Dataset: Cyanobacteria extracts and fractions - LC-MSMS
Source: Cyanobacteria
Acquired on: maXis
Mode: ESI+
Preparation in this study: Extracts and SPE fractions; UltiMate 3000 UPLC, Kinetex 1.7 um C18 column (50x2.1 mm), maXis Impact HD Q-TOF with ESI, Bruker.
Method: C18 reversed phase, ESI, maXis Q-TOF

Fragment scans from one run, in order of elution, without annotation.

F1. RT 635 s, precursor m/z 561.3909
| m/z | rel. int. |
|---|---|
| 142.9126 | 597 |
| 144.9104 | 22 |
| 160.9272 | 14 |
| 172.0907 | 24 |
| 237.0964 | 17 |
| 280.2436 | 14 |
| 282.2652 | 18 |
| 310.2997 | 64 |
| 327.3267 | 20 |
| 558.5220 | 46 |
| 559.1291 | 101 |
| 559.3767 | 60 |
| 559.5146 | 413 |
| 561.3891 | 999 |

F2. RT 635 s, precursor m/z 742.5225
| m/z | rel. int. |
|---|---|
| 157.0966 | 13 |
| 235.1473 | 13 |
| 299.0459 | 17 |
| 321.2741 | 16 |
| 337.2689 | 45 |
| 594.9127 | 16 |
| 671.5767 | 16 |
| 675.5159 | 47 |
| 676.5868 | 37 |
| 739.4894 | 13 |
| 739.5858 | 16 |
| 739.6613 | 27 |
| 740.1782 | 23 |
| 740.5063 | 56 |
| 740.5980 | 15 |
| 740.6599 | 21 |
| 740.8393 | 51 |
| 742.5225 | 999 |

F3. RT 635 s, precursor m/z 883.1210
| m/z | rel. int. |
|---|---|
| 117.0615 | 17 |
| 157.0808 | 13 |
| 186.1008 | 14 |
| 335.2462 | 15 |
| 811.4644 | 51 |
| 812.4691 | 53 |
| 813.4706 | 19 |
| 817.5659 | 10 |
| 866.6075 | 99 |
| 867.1099 | 120 |
| 867.6115 | 35 |
| 868.1127 | 22 |
| 868.6108 | 10 |
| 880.2824 | 16 |
| 880.6207 | 27 |
| 881.2321 | 26 |
| 881.5928 | 29 |
| 883.1212 | 999 |

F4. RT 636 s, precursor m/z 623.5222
| m/z | rel. int. |
|---|---|
| 142.9095 | 10 |
| 269.9177 | 7 |
| 331.9421 | 10 |
| 391.9702 | 8 |
| 415.9648 | 19 |
| 455.9839 | 18 |
| 475.9874 | 9 |
| 477.9846 | 31 |
| 516.2493 | 9 |
| 540.0020 | 70 |
| 541.0104 | 8 |
| 553.3671 | 11 |
| 558.0095 | 27 |
| 581.3875 | 8 |
| 620.4306 | 11 |
| 621.4075 | 56 |
| 621.5363 | 7 |
| 623.5225 | 999 |

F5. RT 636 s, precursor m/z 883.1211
| m/z | rel. int. |
|---|---|
| 186.1039 | 18 |
| 215.1251 | 11 |
| 335.2466 | 12 |
| 505.3253 | 11 |
| 563.3762 | 12 |
| 811.4636 | 44 |
| 812.4675 | 31 |
| 866.6049 | 109 |
| 867.1130 | 83 |
| 867.6101 | 59 |
| 868.1127 | 25 |
| 868.6236 | 11 |
| 879.9641 | 12 |
| 880.1252 | 17 |
| 880.6354 | 17 |
| 881.2163 | 20 |
| 881.6064 | 22 |
| 883.1222 | 999 |

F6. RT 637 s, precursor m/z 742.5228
| m/z | rel. int. |
|---|---|
| 157.0977 | 13 |
| 167.0324 | 17 |
| 206.1187 | 13 |
| 299.0464 | 52 |
| 337.2654 | 47 |
| 355.0585 | 19 |
| 359.0142 | 24 |
| 503.1072 | 13 |
| 675.5180 | 37 |
| 676.5084 | 17 |
| 679.5837 | 14 |
| 739.6171 | 34 |
| 739.6639 | 21 |
| 740.1652 | 31 |
| 740.5101 | 50 |
| 740.6588 | 20 |
| 740.8389 | 30 |
| 742.5239 | 999 |

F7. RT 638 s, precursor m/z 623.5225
| m/z | rel. int. |
|---|---|
| 142.9130 | 12 |
| 331.9342 | 5 |
| 351.9525 | 9 |
| 379.1862 | 8 |
| 393.9631 | 12 |
| 413.9718 | 15 |
| 415.9650 | 13 |
| 455.9867 | 6 |
| 457.9833 | 6 |
| 475.9854 | 18 |
| 477.9897 | 20 |
| 540.0040 | 52 |
| 541.0038 | 5 |
| 558.0214 | 17 |
| 620.4377 | 10 |
| 621.4081 | 36 |
| 621.5106 | 10 |
| 623.5223 | 999 |

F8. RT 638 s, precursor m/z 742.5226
| m/z | rel. int. |
|---|---|
| 149.0189 | 16 |
| 177.0927 | 17 |
| 299.0489 | 59 |
| 301.0442 | 16 |
| 337.2640 | 33 |
| 341.0032 | 18 |
| 355.0565 | 18 |
| 359.0167 | 16 |
| 415.0302 | 16 |
| 503.1044 | 18 |
| 675.5181 | 30 |
| 739.5576 | 15 |
| 739.6708 | 39 |
| 740.1735 | 47 |
| 740.5130 | 49 |
| 740.6161 | 28 |
| 740.8477 | 24 |
| 742.5235 | 999 |

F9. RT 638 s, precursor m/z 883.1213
| m/z | rel. int. |
|---|---|
| 117.0610 | 20 |
| 175.1095 | 23 |
| 335.2495 | 13 |
| 720.5065 | 16 |
| 811.4669 | 36 |
| 812.4694 | 27 |
| 814.4697 | 13 |
| 817.5655 | 12 |
| 866.6071 | 56 |
| 867.1135 | 74 |
| 867.6150 | 43 |
| 868.1127 | 32 |
| 879.5912 | 15 |
| 879.6895 | 14 |
| 880.6210 | 26 |
| 880.6774 | 20 |
| 881.1169 | 30 |
| 883.1230 | 999 |

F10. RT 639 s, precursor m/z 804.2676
| m/z | rel. int. |
|---|---|
| 237.0623 | 999 |
| 238.0632 | 214 |
| 239.0602 | 91 |
| 311.0866 | 70 |
| 602.1381 | 27 |
| 603.1351 | 21 |
| 734.6674 | 31 |
| 800.5588 | 30 |
| 801.0659 | 30 |

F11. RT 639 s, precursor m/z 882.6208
| m/z | rel. int. |
|---|---|
| 117.0617 | 14 |
| 157.0781 | 18 |
| 175.1107 | 12 |
| 811.4679 | 48 |
| 812.4576 | 26 |
| 813.4959 | 14 |
| 860.6264 | 13 |
| 866.6007 | 43 |
| 867.1166 | 67 |
| 867.6133 | 40 |
| 868.1180 | 25 |
| 879.6063 | 15 |
| 879.9437 | 13 |
| 880.2908 | 40 |
| 880.5760 | 15 |
| 880.6266 | 22 |
| 881.0956 | 16 |
| 882.6196 | 999 |

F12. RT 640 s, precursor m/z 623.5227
| m/z | rel. int. |
|---|---|
| 142.9121 | 54 |
| 331.9424 | 64 |
| 379.1819 | 54 |
| 393.9680 | 81 |
| 413.9714 | 58 |
| 455.9836 | 44 |
| 457.9843 | 29 |
| 475.9933 | 49 |
| 477.9847 | 55 |
| 540.0026 | 265 |
| 541.0140 | 31 |
| 553.3608 | 31 |
| 558.0150 | 87 |
| 581.4001 | 27 |
| 620.4236 | 41 |
| 621.4114 | 202 |
| 621.5069 | 57 |
| 623.5225 | 999 |
